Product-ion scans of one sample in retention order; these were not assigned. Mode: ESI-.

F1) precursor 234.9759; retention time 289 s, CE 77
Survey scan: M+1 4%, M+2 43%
mass	59.0139	61.9885	66.0099	150.0426	192.8347	214.2734
norm. int.	1000	467	143	479	139	141

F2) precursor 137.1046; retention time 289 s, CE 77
mass	41.9987	46.0015	59.0136	90.0958	137.1047
norm. int.	7	5	6	11	1000

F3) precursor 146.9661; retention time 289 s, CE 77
mass	45.9936	61.9885	71.0503
norm. int.	42	1000	45

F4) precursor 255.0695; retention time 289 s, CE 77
mass	61.9884	134.0829	174.7847
norm. int.	1000	54	58

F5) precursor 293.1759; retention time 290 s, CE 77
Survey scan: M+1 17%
mass	71.0142	192.1165	220.1209	220.1469	221.1547	236.1058
norm. int.	87	72	61	497	1000	588

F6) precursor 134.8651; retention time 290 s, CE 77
mass	42.1942	60.5308	92.0257	97.3917	134.8656
norm. int.	10	10	10	10	1000

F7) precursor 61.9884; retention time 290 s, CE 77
mass	45.9935	61.9885
norm. int.	65	1000

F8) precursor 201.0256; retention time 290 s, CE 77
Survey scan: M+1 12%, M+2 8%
mass	46.9721	53.0553	59.0139	129.0070	157.0361	167.1520	201.0271
norm. int.	42	43	1000	47	51	44	46

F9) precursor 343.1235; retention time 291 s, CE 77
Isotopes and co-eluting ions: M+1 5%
mass	66.0099	133.0159	150.0421	170.0920
norm. int.	259	323	1000	123

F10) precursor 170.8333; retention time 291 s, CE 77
mass	73.0126	109.0769	153.0657	154.0691	170.8345
norm. int.	322	146	170	1000	188

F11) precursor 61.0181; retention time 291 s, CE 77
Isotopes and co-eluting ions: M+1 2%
mass	61.0182
norm. int.	1000

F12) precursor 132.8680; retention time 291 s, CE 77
mass	66.0099	91.0066	132.8681
norm. int.	86	10	1000

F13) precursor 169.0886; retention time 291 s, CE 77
mass	72.0093	114.1482	152.0622	169.0888
norm. int.	431	87	1000	775

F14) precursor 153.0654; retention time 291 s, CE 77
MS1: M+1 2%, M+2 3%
mass	65.0319	109.0754	153.0659
norm. int.	304	779	1000

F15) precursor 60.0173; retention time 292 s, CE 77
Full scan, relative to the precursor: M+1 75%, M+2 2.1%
mass	60.0173
norm. int.	1000

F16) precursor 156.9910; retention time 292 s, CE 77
mass	57.0053	59.0140	77.0216	145.8717
norm. int.	106	1000	107	97

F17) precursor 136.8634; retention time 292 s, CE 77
mass	90.0958	94.9802	98.9525	119.0813	136.8630
norm. int.	54	26	29	33	1000

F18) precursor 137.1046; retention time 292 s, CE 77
mass	46.0016	90.0960	137.1047
norm. int.	6	9	1000

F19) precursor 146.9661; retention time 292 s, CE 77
mass	61.9885
norm. int.	1000

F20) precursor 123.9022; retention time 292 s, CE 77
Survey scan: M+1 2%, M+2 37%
mass	41.8454	47.2258	47.2848	47.6299	79.4510	123.9022
norm. int.	25	24	25	22	24	1000

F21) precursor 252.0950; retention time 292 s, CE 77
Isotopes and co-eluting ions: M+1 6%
mass	72.0094	142.5440	151.6030	153.0650	170.0920
norm. int.	143	69	66	466	1000

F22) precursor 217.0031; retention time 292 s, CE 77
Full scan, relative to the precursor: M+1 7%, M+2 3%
mass	59.0139	108.1411	122.8435	174.9929
norm. int.	1000	72	90	333

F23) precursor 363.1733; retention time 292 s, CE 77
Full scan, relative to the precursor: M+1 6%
mass	55.0643	70.0156	72.0091	153.0653	170.0920
norm. int.	60	57	110	464	1000

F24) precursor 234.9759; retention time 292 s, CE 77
mass	59.0139	61.9885	137.1048	150.0427
norm. int.	1000	585	252	380

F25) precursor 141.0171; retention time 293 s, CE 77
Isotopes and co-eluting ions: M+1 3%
mass	59.0139
norm. int.	1000

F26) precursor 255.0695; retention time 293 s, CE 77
mass	61.9884	78.0641	153.0644
norm. int.	1000	41	42

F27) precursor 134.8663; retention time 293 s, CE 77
mass	110.6317	134.8656
norm. int.	10	1000

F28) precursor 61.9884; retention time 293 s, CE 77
mass	45.9935	61.9884
norm. int.	63	1000

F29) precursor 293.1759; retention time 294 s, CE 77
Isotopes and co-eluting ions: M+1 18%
mass	71.0139	192.1163	220.1474	221.1551	236.1054	293.1776
norm. int.	61	60	547	1000	593	40

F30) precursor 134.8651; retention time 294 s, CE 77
mass	94.9338	130.8762	134.8656
norm. int.	8	9	1000

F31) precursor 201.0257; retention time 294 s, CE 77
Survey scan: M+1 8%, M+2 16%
mass	59.0139	62.9897	68.1095	82.7608	119.5460	133.3187	166.4897
norm. int.	1000	51	43	46	45	47	43

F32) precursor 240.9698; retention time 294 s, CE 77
mass	59.0139	129.1720	197.1301
norm. int.	1000	61	121

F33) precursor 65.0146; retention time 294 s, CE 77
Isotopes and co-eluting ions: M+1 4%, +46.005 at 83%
mass	58.4874	65.0146
norm. int.	36	1000

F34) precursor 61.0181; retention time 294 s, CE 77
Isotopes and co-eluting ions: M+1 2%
mass	61.0182
norm. int.	1000

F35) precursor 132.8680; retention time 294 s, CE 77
mass	66.0099	132.8680
norm. int.	55	1000

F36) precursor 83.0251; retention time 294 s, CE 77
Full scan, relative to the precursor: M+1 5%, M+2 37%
mass	41.0146	83.0253
norm. int.	397	1000

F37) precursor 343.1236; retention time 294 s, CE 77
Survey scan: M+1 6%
mass	66.0100	133.0159	150.0425	170.0923	275.0162
norm. int.	235	333	1000	141	67

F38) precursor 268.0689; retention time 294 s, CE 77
mass	93.0211	113.1035	120.9983	153.0660	170.0926	226.1566
norm. int.	134	149	122	378	1000	615

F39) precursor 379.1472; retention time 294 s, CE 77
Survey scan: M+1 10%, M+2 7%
mass	71.1365	72.0093	73.7320	96.2434	101.6412	148.2311	153.0657	170.0921
norm. int.	83	127	92	92	73	92	416	1000

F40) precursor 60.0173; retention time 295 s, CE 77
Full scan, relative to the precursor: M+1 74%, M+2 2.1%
mass	60.0173
norm. int.	1000

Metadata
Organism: Escherichia coli
Instrument: Thermo Orbitrap Exploris 240
Preparation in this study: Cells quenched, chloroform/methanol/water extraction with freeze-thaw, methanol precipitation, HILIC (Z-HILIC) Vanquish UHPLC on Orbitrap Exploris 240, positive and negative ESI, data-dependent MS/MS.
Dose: 4x MIC
Strain: clinical isolate
Time: 0 h
Material: bacterial cell pellet
Study: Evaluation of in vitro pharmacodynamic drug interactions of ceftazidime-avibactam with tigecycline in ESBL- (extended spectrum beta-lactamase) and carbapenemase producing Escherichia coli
